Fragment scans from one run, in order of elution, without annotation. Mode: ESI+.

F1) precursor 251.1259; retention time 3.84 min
[107.080 414 | 109.026 609 | 141.082 494 | 147.109 793 | 177.094 460 | 215.023 1000 | 217.146 517 | 233.065 643 | 234.238 448 | 235.159 356]

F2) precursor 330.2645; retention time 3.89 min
[100.118 94 | 127.104 141 | 144.142 254 | 149.058 1000 | 158.146 103 | 161.062 106 | 169.053 93 | 210.105 100 | 226.125 110 | 294.104 99 | 295.227 99 | 296.178 106 | 297.175 99 | 330.260 513]

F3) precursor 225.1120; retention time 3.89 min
[81.036 160 | 105.036 100 | 165.096 44 | 165.170 108 | 167.100 122 | 199.008 78 | 201.085 88 | 207.076 40 | 207.147 244 | 208.134 96 | 209.135 90 | 215.005 112 | 223.032 128 | 225.111 1000]

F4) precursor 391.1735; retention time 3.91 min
[183.102 330 | 189.085 273 | 203.123 337 | 217.115 285 | 233.081 558 | 245.139 925 | 263.083 315 | 263.160 318 | 291.048 315 | 349.189 281 | 355.218 300 | 373.214 1000 | 389.183 521 | 389.269 277]

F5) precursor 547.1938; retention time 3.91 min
[233.081 112 | 233.945 20 | 234.085 59 | 253.090 21 | 291.082 20 | 303.075 19 | 322.199 24 | 335.169 46 | 336.161 25 | 337.106 1000 | 338.108 211 | 339.061 20 | 339.109 32 | 529.272 27]

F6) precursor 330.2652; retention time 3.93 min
[121.099 111 | 142.162 122 | 149.061 839 | 166.118 133 | 182.161 199 | 184.133 790 | 185.138 110 | 191.109 110 | 202.150 667 | 203.138 102 | 295.224 384 | 311.191 115 | 312.253 114 | 330.268 1000]

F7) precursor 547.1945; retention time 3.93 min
[131.079 24 | 181.117 24 | 195.057 24 | 233.082 145 | 234.074 39 | 235.061 31 | 291.139 23 | 307.157 38 | 335.188 40 | 337.028 37 | 337.103 1000 | 338.022 33 | 338.109 114 | 544.299 23]

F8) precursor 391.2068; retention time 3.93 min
[101.061 168 | 125.098 160 | 167.033 150 | 175.096 215 | 175.113 165 | 217.128 205 | 227.127 312 | 231.125 177 | 245.160 280 | 355.208 450 | 373.141 230 | 373.226 1000 | 374.220 273 | 391.211 975]

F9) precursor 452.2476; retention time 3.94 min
[161.132 768 | 166.093 707 | 181.045 878 | 181.087 732 | 190.088 756 | 212.061 805 | 243.049 720 | 247.181 988 | 251.099 878 | 335.192 878 | 355.293 951 | 437.224 878 | 449.228 1000 | 450.252 805]

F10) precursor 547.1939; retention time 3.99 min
[112.060 32 | 133.096 29 | 189.099 32 | 193.159 38 | 233.076 166 | 310.201 29 | 324.188 33 | 337.104 1000 | 338.106 139 | 339.121 35 | 339.221 33 | 349.193 40 | 526.142 33 | 533.250 34]

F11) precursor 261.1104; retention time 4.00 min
[103.847 30 | 108.090 20 | 157.024 19 | 179.147 18 | 182.050 22 | 200.186 18 | 201.082 25 | 207.180 16 | 221.070 25 | 239.051 24 | 249.140 31 | 259.084 18 | 261.110 1000]

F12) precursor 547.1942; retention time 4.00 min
[183.104 31 | 233.077 155 | 261.108 53 | 299.138 35 | 323.134 36 | 337.027 41 | 337.104 1000 | 338.108 110 | 339.096 38 | 365.125 30 | 490.200 29 | 511.196 28 | 545.303 42 | 545.346 35]

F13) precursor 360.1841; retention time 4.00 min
[105.037 244 | 107.082 161 | 147.128 108 | 151.083 118 | 163.076 1000 | 165.132 138 | 167.068 112 | 177.165 132 | 192.077 142 | 214.098 122 | 217.114 156 | 279.174 136 | 294.188 112 | 314.177 138]

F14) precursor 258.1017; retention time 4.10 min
[105.037 400 | 106.041 176 | 157.142 173 | 163.076 512 | 164.078 517 | 165.079 181 | 173.034 189 | 179.010 304 | 197.013 480 | 197.037 163 | 215.021 1000 | 216.027 208 | 240.130 253 | 258.101 325]

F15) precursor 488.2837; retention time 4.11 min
[163.081 126 | 172.129 294 | 173.135 140 | 205.130 113 | 216.172 110 | 251.128 167 | 261.101 458 | 298.165 184 | 314.139 132 | 316.135 135 | 316.181 316 | 486.217 127 | 486.260 145 | 488.286 1000]

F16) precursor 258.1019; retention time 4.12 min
[105.037 489 | 117.086 229 | 160.993 415 | 163.074 1000 | 164.078 491 | 178.999 169 | 191.060 150 | 197.014 351 | 209.073 113 | 215.024 702 | 240.134 367 | 240.198 395 | 241.130 160 | 241.201 108]

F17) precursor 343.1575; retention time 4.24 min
[97.072 52 | 105.030 106 | 144.054 55 | 147.092 47 | 147.118 62 | 159.124 50 | 163.077 1000 | 164.077 192 | 181.128 52 | 188.134 77 | 217.080 67 | 247.092 71 | 309.214 51 | 324.221 51]

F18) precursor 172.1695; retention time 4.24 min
[93.075 182 | 95.098 59 | 98.069 89 | 137.101 80 | 153.134 76 | 172.172 1000]

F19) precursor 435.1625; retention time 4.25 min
[223.108 5 | 225.103 5 | 226.085 6 | 233.086 6 | 235.137 13 | 340.205 6 | 347.110 8 | 377.159 19 | 433.153 9 | 433.226 18 | 433.259 17 | 435.163 1000]

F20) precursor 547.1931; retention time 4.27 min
[132.087 57 | 233.076 130 | 234.095 103 | 252.084 48 | 259.096 80 | 259.163 66 | 261.088 52 | 307.154 86 | 333.299 56 | 337.104 1000 | 338.112 293 | 429.259 52 | 545.263 104 | 545.330 52]

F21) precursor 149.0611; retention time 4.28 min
[105.036 418 | 108.029 15 | 149.062 1000]

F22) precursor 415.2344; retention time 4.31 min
[101.051 288 | 109.056 302 | 125.093 330 | 130.128 474 | 171.105 288 | 189.117 502 | 192.076 381 | 227.128 409 | 228.201 284 | 241.131 372 | 261.111 1000 | 269.070 326 | 277.214 284 | 413.243 405]

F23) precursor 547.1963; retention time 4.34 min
[115.974 51 | 167.154 52 | 173.009 50 | 216.099 66 | 216.148 56 | 233.077 105 | 234.076 69 | 261.110 112 | 337.105 1000 | 337.181 55 | 338.111 109 | 361.238 61 | 362.204 52 | 544.326 64]

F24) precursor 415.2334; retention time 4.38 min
[97.102 288 | 125.100 440 | 149.061 288 | 237.132 368 | 261.065 368 | 282.214 304 | 291.185 308 | 302.197 304 | 396.144 312 | 397.190 428 | 397.282 308 | 413.168 344 | 413.243 336 | 415.231 1000]

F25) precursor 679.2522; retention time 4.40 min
[211.136 39 | 291.163 33 | 337.105 425 | 338.107 66 | 349.191 54 | 351.156 68 | 351.221 308 | 352.215 37 | 353.178 34 | 353.231 143 | 365.140 1000 | 365.201 66 | 366.130 91 | 367.209 36]

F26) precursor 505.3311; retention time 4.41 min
[195.095 58 | 252.109 53 | 261.095 76 | 264.141 52 | 265.115 49 | 267.168 76 | 337.199 50 | 363.198 54 | 403.243 53 | 463.307 72 | 503.252 64 | 503.302 80 | 503.345 64 | 505.331 1000]

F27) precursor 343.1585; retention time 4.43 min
[99.050 47 | 105.035 190 | 139.061 55 | 139.098 54 | 163.036 134 | 163.077 1000 | 164.054 71 | 164.077 110 | 165.063 67 | 237.173 52 | 284.123 61 | 307.163 61 | 307.195 47 | 341.262 75]

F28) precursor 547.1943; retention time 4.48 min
[120.107 55 | 129.092 48 | 194.167 53 | 199.066 48 | 233.061 96 | 233.086 259 | 286.132 62 | 337.031 85 | 337.103 1000 | 338.107 223 | 352.195 52 | 544.315 63 | 545.248 57 | 545.308 176]

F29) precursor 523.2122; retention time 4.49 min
[117.072 70 | 136.081 69 | 201.132 99 | 283.030 71 | 283.147 79 | 285.049 74 | 343.169 109 | 365.232 69 | 403.180 276 | 404.175 84 | 463.151 83 | 463.192 273 | 521.323 77 | 523.219 1000]

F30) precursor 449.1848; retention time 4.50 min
[95.083 385 | 99.036 373 | 195.089 506 | 233.073 402 | 241.070 552 | 251.166 408 | 261.120 442 | 271.158 408 | 273.112 391 | 307.099 402 | 333.094 483 | 335.186 414 | 447.238 523 | 447.269 1000]

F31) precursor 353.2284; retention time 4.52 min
[109.100 58 | 111.079 73 | 222.051 64 | 237.178 56 | 251.090 63 | 252.989 65 | 253.066 54 | 265.127 55 | 319.198 83 | 335.221 84 | 351.168 201 | 351.214 468 | 351.277 57 | 353.224 1000]

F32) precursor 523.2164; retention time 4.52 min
[120.066 174 | 167.068 158 | 181.052 181 | 213.078 176 | 245.147 188 | 338.107 169 | 353.235 167 | 403.161 211 | 463.191 291 | 520.333 220 | 521.225 172 | 521.305 288 | 521.342 350 | 523.215 1000]

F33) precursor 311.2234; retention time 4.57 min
[93.077 496 | 99.079 438 | 137.088 397 | 139.087 357 | 177.133 464 | 275.206 964 | 276.199 625 | 291.201 415 | 293.217 1000 | 294.213 589 | 295.188 518 | 295.217 911 | 309.206 496 | 311.226 799]

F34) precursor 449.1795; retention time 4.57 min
[99.102 86 | 137.107 72 | 159.122 69 | 187.104 75 | 289.151 63 | 296.092 87 | 317.263 68 | 319.108 69 | 327.136 103 | 415.243 63 | 429.248 99 | 446.274 81 | 447.239 252 | 449.176 1000]

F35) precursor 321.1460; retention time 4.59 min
[133.106 88 | 161.126 81 | 185.048 77 | 186.105 65 | 199.123 55 | 203.130 72 | 233.186 87 | 267.090 64 | 277.185 64 | 287.174 78 | 304.126 62 | 305.166 68 | 319.147 385 | 321.144 1000]

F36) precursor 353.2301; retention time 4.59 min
[107.077 220 | 175.116 203 | 177.137 245 | 189.109 262 | 195.091 227 | 199.144 203 | 236.129 255 | 265.055 203 | 281.173 206 | 281.196 287 | 317.214 283 | 332.187 203 | 335.208 231 | 351.217 1000]

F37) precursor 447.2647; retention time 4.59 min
[105.035 141 | 149.026 354 | 149.062 1000 | 193.086 351 | 203.131 95 | 227.119 131 | 237.078 200 | 241.146 251 | 245.134 146 | 341.106 207 | 411.241 150 | 429.246 333 | 430.257 135 | 447.259 111]

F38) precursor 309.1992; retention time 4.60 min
[95.034 227 | 96.088 273 | 151.068 273 | 165.087 334 | 167.108 432 | 191.086 218 | 193.115 198 | 208.119 201 | 215.174 234 | 231.083 205 | 275.190 292 | 291.200 776 | 292.136 201 | 309.204 1000]

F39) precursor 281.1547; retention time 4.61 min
[97.104 718 | 107.048 806 | 129.080 427 | 133.064 581 | 152.069 541 | 179.150 460 | 185.157 452 | 191.187 589 | 195.068 565 | 211.073 541 | 225.096 1000 | 235.185 532 | 257.074 452 | 265.258 879]

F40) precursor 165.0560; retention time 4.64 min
[103.073 85 | 105.039 131 | 121.031 296 | 122.090 96 | 165.052 1000]

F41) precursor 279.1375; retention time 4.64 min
[95.085 215 | 96.089 87 | 117.073 151 | 121.029 94 | 131.049 112 | 141.135 83 | 151.150 108 | 199.091 112 | 222.057 101 | 245.225 85 | 255.016 91 | 277.183 105 | 277.214 167 | 279.141 1000]

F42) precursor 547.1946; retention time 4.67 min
[146.069 39 | 151.113 41 | 182.938 35 | 233.075 114 | 234.080 47 | 261.073 53 | 261.108 43 | 337.104 1000 | 338.052 35 | 338.103 158 | 339.107 60 | 415.209 46 | 545.296 59 | 545.345 83]

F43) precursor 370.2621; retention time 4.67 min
[141.022 541 | 151.117 575 | 166.098 458 | 175.102 500 | 177.127 492 | 179.107 575 | 198.144 567 | 249.157 467 | 257.176 500 | 271.171 517 | 317.262 533 | 351.170 458 | 353.268 808 | 368.249 1000]

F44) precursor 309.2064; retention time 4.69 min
[95.065 484 | 121.064 653 | 121.104 468 | 125.100 476 | 203.107 605 | 245.193 831 | 265.225 524 | 275.158 532 | 289.108 516 | 292.203 976 | 293.212 750 | 303.183 548 | 307.092 573 | 307.162 1000]

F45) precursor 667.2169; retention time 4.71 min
[335.186 117 | 336.188 35 | 336.216 60 | 337.106 1000 | 337.212 36 | 338.111 212 | 353.101 982 | 354.049 41 | 354.095 97 | 365.125 34 | 549.234 72 | 609.239 40 | 665.327 35 | 665.396 33]

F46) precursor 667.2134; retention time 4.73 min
[169.100 165 | 337.109 1000 | 337.202 320 | 339.117 202 | 351.194 235 | 353.102 814 | 353.157 327 | 353.187 569 | 354.108 240 | 429.199 231 | 489.195 165 | 549.193 167 | 609.235 438 | 609.278 214]

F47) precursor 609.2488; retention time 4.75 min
[146.078 58 | 227.147 75 | 309.140 89 | 337.085 80 | 365.138 119 | 367.173 64 | 369.153 73 | 370.163 60 | 489.212 144 | 549.226 190 | 550.222 123 | 607.337 80 | 607.370 68 | 609.257 1000]

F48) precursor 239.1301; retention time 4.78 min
[105.037 168 | 117.092 80 | 123.036 132 | 143.077 126 | 147.038 115 | 163.078 1000 | 164.079 237 | 179.097 96 | 185.133 103 | 195.120 75 | 221.162 65 | 223.112 76 | 239.127 96]

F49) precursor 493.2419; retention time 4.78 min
[188.112 50 | 189.133 55 | 229.154 54 | 269.134 55 | 277.113 52 | 281.116 62 | 327.129 52 | 351.196 58 | 384.188 52 | 473.246 50 | 491.234 91 | 491.269 154 | 491.312 74 | 493.237 1000]

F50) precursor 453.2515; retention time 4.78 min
[169.086 416 | 187.120 398 | 231.138 343 | 233.079 428 | 235.158 392 | 257.111 470 | 269.171 404 | 290.210 548 | 295.252 434 | 368.285 428 | 392.305 446 | 435.170 440 | 451.177 584 | 451.271 1000]

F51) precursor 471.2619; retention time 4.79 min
[227.126 649 | 233.085 381 | 246.153 127 | 261.108 1000 | 262.121 333 | 263.160 125 | 293.207 169 | 383.174 149 | 452.248 129 | 453.245 210 | 456.266 173 | 468.317 198 | 468.358 226 | 471.268 206]

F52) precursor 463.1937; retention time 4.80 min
[139.115 38 | 168.062 42 | 169.070 45 | 170.077 85 | 171.084 42 | 233.069 66 | 284.131 40 | 347.081 63 | 347.108 99 | 432.268 78 | 461.254 80 | 461.337 58 | 461.371 48 | 463.193 1000]

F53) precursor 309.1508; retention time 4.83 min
[83.090 183 | 121.104 276 | 123.084 183 | 127.113 186 | 139.079 208 | 177.085 206 | 189.100 239 | 215.099 273 | 275.193 203 | 291.177 259 | 291.202 473 | 293.215 648 | 307.141 183 | 309.153 1000]

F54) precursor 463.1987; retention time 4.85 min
[107.092 66 | 115.077 93 | 179.125 66 | 189.109 66 | 194.087 66 | 231.171 77 | 352.126 73 | 432.272 100 | 445.282 65 | 460.271 66 | 461.253 207 | 461.297 104 | 461.326 73 | 463.193 1000]

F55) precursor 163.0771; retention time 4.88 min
[100.998 59 | 105.033 236 | 107.044 52 | 163.075 1000]

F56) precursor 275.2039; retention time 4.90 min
[125.099 100 | 131.082 140 | 135.083 99 | 139.119 83 | 145.104 94 | 161.136 126 | 171.058 91 | 179.187 89 | 193.128 86 | 211.204 154 | 239.204 112 | 257.190 92 | 259.162 89 | 275.201 1000]

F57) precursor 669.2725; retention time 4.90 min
[287.150 271 | 325.218 257 | 333.198 330 | 337.079 488 | 353.219 440 | 355.128 224 | 355.177 298 | 355.248 366 | 609.248 406 | 610.246 273 | 666.421 278 | 667.320 307 | 667.445 271 | 669.272 1000]

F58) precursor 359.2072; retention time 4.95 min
[99.081 216 | 105.035 377 | 107.087 143 | 163.073 1000 | 172.136 188 | 225.141 143 | 240.208 249 | 279.176 148 | 324.256 143 | 341.188 502 | 341.260 146 | 343.244 163 | 357.214 249 | 359.209 234]

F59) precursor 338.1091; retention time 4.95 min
[109.062 69 | 153.094 91 | 177.101 79 | 181.058 71 | 220.175 85 | 228.205 71 | 263.928 93 | 274.210 78 | 285.223 64 | 293.213 66 | 302.254 79 | 305.198 76 | 320.218 147 | 338.110 1000]

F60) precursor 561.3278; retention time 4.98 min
[189.117 302 | 213.114 501 | 227.133 424 | 233.077 331 | 373.221 1000 | 374.195 296 | 387.244 750 | 401.201 406 | 401.220 484 | 525.306 460 | 526.312 282 | 543.311 981 | 544.278 288 | 559.313 383]

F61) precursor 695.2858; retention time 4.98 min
[93.076 182 | 195.082 169 | 333.206 186 | 337.104 225 | 351.132 180 | 351.194 216 | 365.136 431 | 381.186 238 | 395.180 180 | 461.259 195 | 635.263 270 | 692.403 186 | 693.408 173 | 695.278 1000]

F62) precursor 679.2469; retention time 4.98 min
[261.107 40 | 293.216 37 | 336.213 44 | 337.007 44 | 337.103 363 | 338.111 115 | 352.221 35 | 365.135 1000 | 365.183 34 | 366.143 136 | 367.147 39 | 367.234 38 | 377.193 33 | 676.386 39]

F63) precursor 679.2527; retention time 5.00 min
[227.118 41 | 287.186 39 | 297.192 39 | 335.216 53 | 337.105 609 | 338.113 160 | 351.208 49 | 365.057 90 | 365.133 1000 | 366.140 365 | 367.139 117 | 367.207 78 | 652.222 43 | 677.447 56]

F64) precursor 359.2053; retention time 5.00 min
[105.035 292 | 143.085 134 | 159.107 171 | 160.123 134 | 163.028 156 | 163.076 1000 | 164.074 140 | 189.123 281 | 213.108 136 | 241.179 145 | 325.281 136 | 341.200 266 | 342.192 138 | 359.203 244]

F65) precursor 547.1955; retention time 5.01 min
[227.130 61 | 233.073 156 | 234.073 74 | 307.083 70 | 335.218 161 | 337.018 74 | 337.108 1000 | 338.104 317 | 339.120 51 | 346.219 42 | 471.290 45 | 526.277 50 | 545.272 67 | 545.352 83]

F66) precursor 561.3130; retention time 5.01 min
[185.122 517 | 189.134 374 | 237.184 399 | 245.133 350 | 261.101 448 | 307.091 365 | 321.167 399 | 335.181 394 | 345.210 724 | 349.180 591 | 373.213 374 | 505.302 394 | 559.250 453 | 559.323 1000]

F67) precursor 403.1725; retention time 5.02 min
[91.052 63 | 149.125 67 | 151.152 53 | 156.132 52 | 175.090 52 | 181.088 64 | 193.125 53 | 233.084 64 | 243.105 63 | 275.043 55 | 283.183 53 | 387.247 59 | 401.256 154 | 403.172 1000]

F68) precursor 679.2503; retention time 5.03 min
[245.154 53 | 335.185 69 | 335.218 130 | 337.106 882 | 338.086 55 | 338.116 155 | 349.218 50 | 363.172 73 | 365.137 1000 | 365.223 59 | 366.137 175 | 367.143 73 | 368.210 45 | 677.370 63]

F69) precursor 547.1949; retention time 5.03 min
[171.106 89 | 173.117 69 | 191.110 65 | 233.082 269 | 234.084 76 | 245.141 76 | 261.104 71 | 307.039 65 | 307.083 173 | 335.206 65 | 337.103 1000 | 338.114 250 | 477.254 59 | 545.344 165]

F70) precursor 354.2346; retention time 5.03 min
[95.089 506 | 139.097 362 | 149.137 333 | 163.073 328 | 164.081 414 | 189.112 316 | 222.056 322 | 222.157 443 | 233.083 328 | 238.152 408 | 279.161 1000 | 285.061 339 | 335.212 437 | 352.208 362]

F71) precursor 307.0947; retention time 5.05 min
[123.041 428 | 159.114 527 | 169.077 705 | 169.100 428 | 183.069 438 | 189.093 447 | 191.130 589 | 193.120 553 | 211.122 536 | 262.112 473 | 288.218 473 | 291.211 1000 | 305.167 589 | 305.268 438]

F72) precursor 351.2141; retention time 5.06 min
[150.071 319 | 168.135 248 | 173.042 278 | 182.145 226 | 209.112 226 | 211.058 230 | 275.128 263 | 307.024 230 | 316.184 304 | 332.176 244 | 332.251 207 | 333.291 222 | 349.208 1000 | 351.212 952]

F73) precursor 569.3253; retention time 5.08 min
[149.062 514 | 166.084 464 | 180.092 500 | 184.079 628 | 204.162 464 | 211.169 486 | 261.100 793 | 331.178 564 | 333.194 528 | 345.151 836 | 409.234 707 | 427.193 564 | 567.264 1000 | 567.347 521]

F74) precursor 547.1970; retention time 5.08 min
[233.025 57 | 233.079 116 | 261.102 72 | 335.209 102 | 337.106 1000 | 338.040 45 | 338.101 160 | 339.103 64 | 387.237 63 | 388.222 50 | 445.287 44 | 528.323 44 | 545.278 60 | 545.335 150]

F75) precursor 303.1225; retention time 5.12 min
[99.046 74 | 141.069 76 | 164.079 126 | 169.121 78 | 177.133 88 | 179.102 81 | 183.103 107 | 211.177 74 | 225.149 78 | 233.065 69 | 263.037 83 | 267.197 78 | 286.190 81 | 303.120 1000]

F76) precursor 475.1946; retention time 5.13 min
[105.036 295 | 117.094 1000 | 133.087 254 | 149.017 398 | 149.057 859 | 161.032 251 | 163.075 489 | 165.075 248 | 209.123 260 | 267.157 345 | 342.096 310 | 355.151 276 | 429.340 376 | 473.317 263]

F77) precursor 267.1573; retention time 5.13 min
[129.051 945 | 133.110 694 | 167.106 722 | 184.131 486 | 191.182 806 | 192.066 667 | 205.197 694 | 207.153 528 | 220.176 556 | 223.195 820 | 245.073 486 | 251.198 903 | 265.260 1000]

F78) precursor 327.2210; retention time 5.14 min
[93.073 304 | 139.116 414 | 147.120 476 | 151.117 553 | 177.120 352 | 193.126 333 | 194.125 278 | 275.204 410 | 291.195 311 | 292.211 300 | 293.213 692 | 294.221 319 | 310.206 1000 | 311.224 403]

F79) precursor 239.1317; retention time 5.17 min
[99.088 104 | 99.108 101 | 101.088 58 | 105.036 231 | 117.090 194 | 133.099 93 | 163.076 1000 | 164.079 121 | 165.023 19 | 165.084 88 | 177.143 93 | 201.071 96 | 205.131 76]

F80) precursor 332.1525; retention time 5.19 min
[141.124 80 | 149.031 169 | 149.060 1000 | 150.040 106 | 150.062 97 | 151.096 86 | 167.151 98 | 171.097 87 | 173.117 87 | 179.151 73 | 234.143 84 | 279.214 74 | 295.232 149 | 297.245 73]

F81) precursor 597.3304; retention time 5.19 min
[163.078 206 | 167.069 179 | 171.100 252 | 205.085 165 | 211.076 160 | 227.149 177 | 279.157 177 | 280.165 218 | 283.148 201 | 323.217 172 | 337.087 332 | 595.310 308 | 595.365 366 | 597.329 1000]

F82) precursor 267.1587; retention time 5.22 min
[97.050 985 | 97.069 588 | 99.045 765 | 107.090 721 | 111.116 662 | 137.132 883 | 147.128 1000 | 182.159 970 | 191.148 588 | 211.210 662 | 239.089 735 | 249.147 1000 | 265.177 662 | 265.265 794]

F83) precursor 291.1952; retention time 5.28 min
[93.065 1000 | 107.030 500 | 109.102 762 | 135.080 475 | 162.081 418 | 163.113 459 | 165.094 573 | 187.152 541 | 207.136 713 | 245.186 573 | 255.191 418 | 273.181 426 | 285.015 516 | 289.173 983]

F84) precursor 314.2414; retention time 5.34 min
[96.052 49 | 105.036 91 | 108.090 71 | 141.128 46 | 149.062 1000 | 150.064 111 | 173.117 132 | 177.127 47 | 221.153 77 | 237.232 48 | 250.227 54 | 277.215 202 | 295.169 52 | 295.235 94]

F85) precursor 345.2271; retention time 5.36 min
[95.084 164 | 105.028 264 | 137.098 480 | 139.113 158 | 155.106 286 | 156.125 164 | 162.962 145 | 163.052 211 | 163.075 1000 | 187.095 198 | 189.112 234 | 201.113 245 | 251.199 198 | 307.176 147]

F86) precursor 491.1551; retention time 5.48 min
[105.034 335 | 149.062 340 | 160.993 77 | 178.996 67 | 197.012 82 | 249.042 75 | 285.059 55 | 334.095 1000 | 335.109 75 | 335.171 112 | 371.083 137 | 389.099 59 | 471.343 71 | 475.095 212]

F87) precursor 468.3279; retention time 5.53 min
[133.108 159 | 171.027 143 | 173.104 159 | 173.118 145 | 277.199 227 | 297.208 161 | 334.102 171 | 364.227 152 | 415.261 145 | 431.305 180 | 451.304 171 | 466.275 266 | 466.309 213 | 468.328 1000]

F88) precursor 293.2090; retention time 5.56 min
[112.124 18 | 135.111 20 | 151.096 20 | 157.120 20 | 161.132 18 | 177.131 21 | 191.114 22 | 253.214 40 | 257.149 19 | 263.040 20 | 275.204 41 | 276.221 18 | 291.196 23 | 293.208 1000]

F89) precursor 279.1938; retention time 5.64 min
[95.083 613 | 135.142 374 | 141.127 344 | 175.156 448 | 178.130 374 | 211.176 362 | 235.218 368 | 239.214 319 | 251.205 374 | 261.210 423 | 263.210 1000 | 263.241 301 | 277.207 534 | 277.227 319]

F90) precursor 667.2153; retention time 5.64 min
[227.124 89 | 293.211 83 | 337.050 172 | 337.110 1000 | 337.248 81 | 338.115 257 | 338.207 70 | 351.130 102 | 351.227 96 | 353.152 74 | 353.236 85 | 355.165 80 | 357.147 83 | 665.374 74]

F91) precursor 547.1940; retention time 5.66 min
[135.114 45 | 137.047 31 | 233.080 150 | 234.079 37 | 261.117 58 | 337.036 39 | 337.105 1000 | 337.245 46 | 338.115 202 | 339.118 43 | 545.182 115 | 545.236 34 | 545.301 45 | 545.347 105]

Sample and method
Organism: Homo sapiens
Instrument: maXis
Clinical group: deceased
Material: skin swab
Treatment: decomposition of donor body outdoors
Extract: 80% methanol
Method: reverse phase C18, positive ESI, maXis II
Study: Postmortem interval prediction using metabolomics - Skin samples during decomposition
